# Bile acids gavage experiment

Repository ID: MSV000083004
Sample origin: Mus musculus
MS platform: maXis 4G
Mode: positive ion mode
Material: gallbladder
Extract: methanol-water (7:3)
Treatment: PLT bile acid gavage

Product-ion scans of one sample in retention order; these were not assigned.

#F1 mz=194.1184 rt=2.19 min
80.952/10%
81.076/6%
84.965/12%
102.931/6%
102.957/7%
102.975/7%
106.969/6%
107.053/93%
116.934/31%
116.987/6%
118.929/13%
119.048/7%
122.951/18%
134.945/15%
135.050/16%
140.913/8%
152.957/27%
156.964/6%
159.996/6%
170.961/42%
173.000/24%
174.971/16%
176.937/6%
176.983/15%
177.977/8%
185.014/6%
186.939/12%
188.974/100%

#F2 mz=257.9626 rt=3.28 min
78.991/6%
123.027/6%
138.975/6%
140.919/7%
146.921/6%
152.952/5%
157.100/6%
158.928/7%
167.009/5%
174.975/6%
176.987/6%
183.906/6%
188.970/7%
194.909/7%
198.927/37%
200.928/25%
216.944/9%
222.873/6%
230.913/6%
232.958/6%
234.951/100%
236.940/10%
248.940/8%
252.949/59%
254.956/24%

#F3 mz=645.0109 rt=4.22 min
105.071/5%
135.012/5%
215.133/6%
369.873/6%
373.163/5%
401.974/5%
433.990/7%
444.874/5%
520.225/5%
536.232/7%
537.921/5%
546.261/5%
554.183/9%
554.247/100%
555.165/5%
555.240/43%
556.246/10%
560.251/10%
570.236/7%
595.778/5%
602.187/5%

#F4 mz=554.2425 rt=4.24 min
148.005/2%
494.224/3%
500.208/5%
501.206/1%
518.220/17%
519.225/4%
520.222/2%
536.233/46%
537.237/12%
538.232/4%
545.244/2%
554.243/100%

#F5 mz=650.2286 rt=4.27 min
86.100/3%
157.063/3%
500.153/4%
516.175/11%
532.201/4%
534.189/13%
536.227/7%
538.236/4%
543.761/4%
552.191/11%
553.214/10%
554.244/100%
555.245/40%
555.745/3%
556.251/14%
558.235/4%
560.264/4%
567.538/3%
570.230/8%
572.261/8%
573.259/4%
573.717/3%
581.205/4%
582.215/4%
590.232/4%
606.213/3%
628.261/4%
638.191/4%

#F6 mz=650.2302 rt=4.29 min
169.100/3%
303.163/3%
333.059/4%
335.059/3%
337.061/3%
478.422/4%
479.250/3%
500.166/3%
516.198/8%
532.183/3%
534.197/12%
535.204/3%
552.203/26%
553.210/4%
554.179/6%
554.246/100%
555.244/36%
556.246/8%
558.215/3%
569.225/3%
570.218/10%
571.230/3%
572.198/4%
572.252/13%
573.259/6%
575.181/4%
595.294/3%
618.233/3%

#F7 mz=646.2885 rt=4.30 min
333.061/100%
334.064/33%
335.061/4%
537.231/3%
550.213/3%
551.252/2%
554.245/80%
554.754/4%
555.249/23%
556.250/5%
572.250/16%
573.261/4%
576.240/2%
644.022/3%

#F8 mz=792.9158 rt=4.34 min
126.025/9%
337.254/5%
462.227/7%
462.265/36%
463.274/9%
480.276/100%
481.284/23%
482.284/11%
483.275/5%
498.288/10%
499.297/4%
500.202/4%
502.255/4%
516.295/4%
517.306/8%
520.269/7%
536.252/6%
538.279/66%
539.232/4%
539.282/32%
562.252/5%
698.216/4%
711.965/4%
739.331/5%
740.315/4%
776.879/5%
778.109/3%
790.189/5%

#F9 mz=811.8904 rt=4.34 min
462.269/8%
463.262/10%
480.216/8%
480.282/51%
481.267/8%
498.274/8%
500.251/8%
500.292/6%
503.262/8%
518.248/10%
520.269/23%
538.274/100%
539.281/22%
540.287/8%
554.239/25%
555.249/14%
560.253/11%
572.258/14%
623.256/7%
725.778/7%
749.867/7%
757.863/10%
758.344/12%
758.835/6%
776.372/9%
776.877/7%
803.901/10%
804.417/7%

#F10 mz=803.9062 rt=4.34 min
126.027/8%
152.813/4%
319.227/7%
337.260/5%
355.249/4%
423.144/4%
462.265/31%
464.264/4%
465.262/4%
466.104/5%
480.276/100%
481.275/25%
482.232/4%
482.278/8%
498.286/34%
521.258/5%
538.278/74%
539.286/11%
540.282/6%
560.273/15%
561.277/6%
614.311/5%
692.148/7%
697.290/4%
730.318/5%
734.521/5%
791.960/6%
793.428/4%

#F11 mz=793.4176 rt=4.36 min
126.024/18%
337.253/5%
356.260/8%
435.683/5%
462.261/25%
463.271/17%
464.265/6%
480.278/100%
481.276/36%
482.290/5%
498.279/17%
499.276/6%
500.202/7%
520.259/6%
536.257/11%
538.276/45%
539.286/13%
660.716/6%
695.203/4%
734.306/7%
738.149/6%
759.037/5%
785.934/5%

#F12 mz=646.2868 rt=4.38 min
132.105/3%
395.102/3%
462.181/4%
463.272/3%
518.233/7%
521.060/3%
536.227/6%
545.270/3%
550.198/5%
552.227/25%
553.238/8%
554.244/100%
554.737/5%
555.247/21%
556.245/9%
570.242/8%
571.246/3%
571.905/2%
572.251/32%
573.259/8%
574.224/2%
576.236/4%
589.251/2%
595.278/4%
607.414/3%
644.017/7%

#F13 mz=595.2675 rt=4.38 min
536.236/13%
537.233/5%
552.228/9%
554.242/100%
555.246/32%
556.232/4%
570.241/3%
572.256/31%
573.261/9%
574.252/3%

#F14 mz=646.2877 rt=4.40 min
86.104/5%
195.120/5%
279.116/7%
333.060/6%
347.079/5%
488.885/6%
515.182/6%
516.183/5%
518.247/5%
525.238/5%
536.229/10%
540.494/5%
552.235/26%
553.222/11%
553.725/5%
554.242/100%
554.747/11%
555.202/6%
555.252/33%
556.235/11%
557.251/10%
570.244/16%
571.254/5%
572.252/46%
573.248/13%
574.259/5%
584.040/5%
644.006/17%

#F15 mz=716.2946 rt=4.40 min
84.088/12%
86.099/16%
102.060/9%
110.078/10%
129.106/18%
157.064/10%
181.097/8%
186.126/10%
187.150/9%
203.065/8%
214.153/7%
215.146/8%
260.106/12%
283.151/6%
373.184/11%
462.282/7%
520.277/8%
535.333/8%
536.225/14%
538.273/9%
552.158/6%
554.243/27%
555.242/12%
558.257/9%
570.225/7%
620.193/7%
687.956/7%
716.299/100%

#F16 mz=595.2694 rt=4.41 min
204.003/3%
518.236/3%
536.232/16%
537.243/3%
552.229/11%
553.231/5%
554.247/100%
555.246/23%
556.248/5%
570.237/6%
572.249/23%
573.259/8%
574.263/2%

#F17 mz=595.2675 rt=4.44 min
337.247/2%
518.225/5%
536.231/15%
537.246/4%
538.233/4%
552.228/11%
553.242/4%
554.183/8%
554.243/100%
555.243/32%
556.238/7%
556.306/2%
558.237/2%
570.240/10%
572.256/29%
573.262/11%
574.261/4%

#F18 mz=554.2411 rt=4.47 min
148.006/4%
395.260/2%
398.463/2%
490.290/1%
498.185/2%
500.206/4%
501.227/2%
503.254/1%
505.199/1%
506.235/3%
516.201/1%
517.215/2%
518.220/8%
519.233/3%
524.236/4%
534.218/13%
535.202/1%
535.238/2%
536.233/41%
537.240/9%
538.229/3%
540.234/2%
544.235/2%
552.134/1%
552.228/57%
554.245/100%

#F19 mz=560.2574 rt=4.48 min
102.061/4%
148.008/4%
224.143/4%
245.982/4%
277.144/4%
315.051/4%
324.852/4%
410.154/4%
418.979/4%
474.021/4%
518.224/4%
518.268/4%
520.216/4%
527.454/4%
540.170/4%
540.221/6%
540.253/5%
554.231/4%
555.253/5%
556.222/4%
558.185/4%
558.249/73%
560.260/100%

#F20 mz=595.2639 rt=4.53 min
99.064/4%
204.002/3%
227.163/3%
301.147/2%
343.161/5%
344.169/5%
433.280/3%
460.893/3%
492.403/4%
500.222/4%
535.223/3%
536.232/13%
546.750/5%
548.266/4%
552.128/3%
552.232/22%
553.231/8%
554.174/3%
554.244/100%
555.245/22%
556.252/8%
570.238/16%
571.267/4%
572.260/28%
573.234/4%
573.281/5%
574.268/3%
592.341/4%

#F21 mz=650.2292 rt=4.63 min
554.245/100%
555.249/33%
556.250/10%
557.247/2%
558.237/3%
572.254/14%
573.258/4%

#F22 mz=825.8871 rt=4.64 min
309.177/4%
337.246/6%
414.268/4%
462.265/5%
463.281/5%
480.273/8%
516.286/7%
536.248/4%
538.281/44%
539.280/12%
540.284/8%
554.243/19%
560.058/4%
560.177/4%
560.265/100%
561.271/24%
562.259/12%
570.235/10%
616.258/9%
617.157/5%
806.943/4%
814.886/5%
815.925/4%
822.876/21%
823.392/39%
823.695/4%
823.898/8%
825.888/20%

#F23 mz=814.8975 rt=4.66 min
413.260/4%
414.264/4%
462.264/31%
463.272/6%
480.281/12%
481.279/6%
498.286/15%
516.297/12%
517.295/4%
520.268/12%
521.266/5%
533.307/4%
538.278/100%
539.281/34%
540.271/10%
554.247/8%
555.242/4%
556.257/3%
560.264/11%
748.308/2%
748.865/3%
749.354/3%
767.363/3%
784.885/3%
785.375/4%
796.393/2%
811.906/7%
812.404/8%

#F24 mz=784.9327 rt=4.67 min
84.049/3%
260.098/4%
337.250/7%
338.271/4%
462.264/68%
463.270/17%
464.269/16%
480.275/40%
481.260/5%
481.292/8%
482.287/3%
498.286/37%
499.292/9%
500.278/4%
501.275/3%
516.297/22%
520.276/11%
536.261/4%
538.278/100%
539.282/39%
540.283/9%
541.288/3%
554.241/8%
555.242/4%
557.740/3%
560.277/8%
657.186/3%
755.643/3%

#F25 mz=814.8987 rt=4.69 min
337.242/4%
462.265/13%
463.269/5%
480.271/14%
481.276/4%
498.285/14%
499.283/4%
516.295/10%
518.309/5%
520.265/19%
524.245/3%
533.313/5%
538.280/100%
539.285/26%
540.284/9%
554.246/8%
560.253/16%
561.265/5%
793.877/4%
795.380/4%
795.876/3%
803.400/5%
806.384/7%
811.890/4%
812.393/10%
812.879/4%
813.395/4%
814.890/5%

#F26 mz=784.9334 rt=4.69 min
152.184/5%
223.142/4%
337.252/15%
413.261/5%
462.268/64%
463.257/13%
463.302/4%
464.288/5%
480.234/6%
480.274/34%
481.288/23%
483.285/8%
498.289/33%
499.284/15%
500.287/5%
502.266/8%
516.302/11%
517.286/8%
520.269/7%
522.290/4%
538.275/100%
539.284/23%
540.280/11%
554.240/17%
555.243/9%
570.227/5%
783.363/5%

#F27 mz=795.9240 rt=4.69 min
135.119/6%
337.253/18%
395.254/7%
413.274/6%
462.268/100%
463.264/28%
464.280/14%
480.273/51%
481.282/13%
482.270/15%
498.283/43%
499.297/15%
500.283/14%
516.293/25%
517.302/11%
518.212/5%
518.304/7%
520.279/10%
521.267/7%
538.280/98%
539.285/57%
540.275/14%
554.243/18%
556.263/5%
560.267/14%
561.278/8%
735.732/6%
794.009/5%

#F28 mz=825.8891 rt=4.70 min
143.119/5%
462.270/6%
480.273/9%
498.262/8%
501.308/4%
516.303/6%
518.210/4%
520.267/6%
524.241/4%
538.283/59%
539.280/14%
540.274/7%
554.256/19%
560.260/100%
561.260/21%
562.296/7%
570.187/4%
616.250/5%
772.365/4%
806.394/5%
816.384/4%
822.868/13%
823.376/18%
823.894/14%

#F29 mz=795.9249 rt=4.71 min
84.047/6%
208.058/6%
337.256/11%
339.257/6%
395.266/6%
462.268/92%
463.273/24%
464.274/15%
480.279/61%
482.274/15%
485.206/6%
498.288/38%
499.293/19%
516.298/31%
517.301/16%
518.219/8%
520.270/8%
522.299/7%
538.280/100%
539.282/47%
540.285/6%
554.201/6%
554.257/23%
560.266/18%
700.185/6%
732.165/9%
737.026/6%
750.204/12%

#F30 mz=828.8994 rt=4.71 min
102.061/6%
337.251/7%
462.273/6%
480.264/5%
498.283/5%
538.279/14%
539.286/9%
554.239/14%
555.235/7%
560.263/100%
561.269/26%
562.266/14%
570.208/7%
721.926/5%
761.311/4%
768.639/4%
781.292/4%
786.973/4%
788.022/4%
810.812/4%
820.869/4%
826.387/12%
826.886/10%
827.389/4%
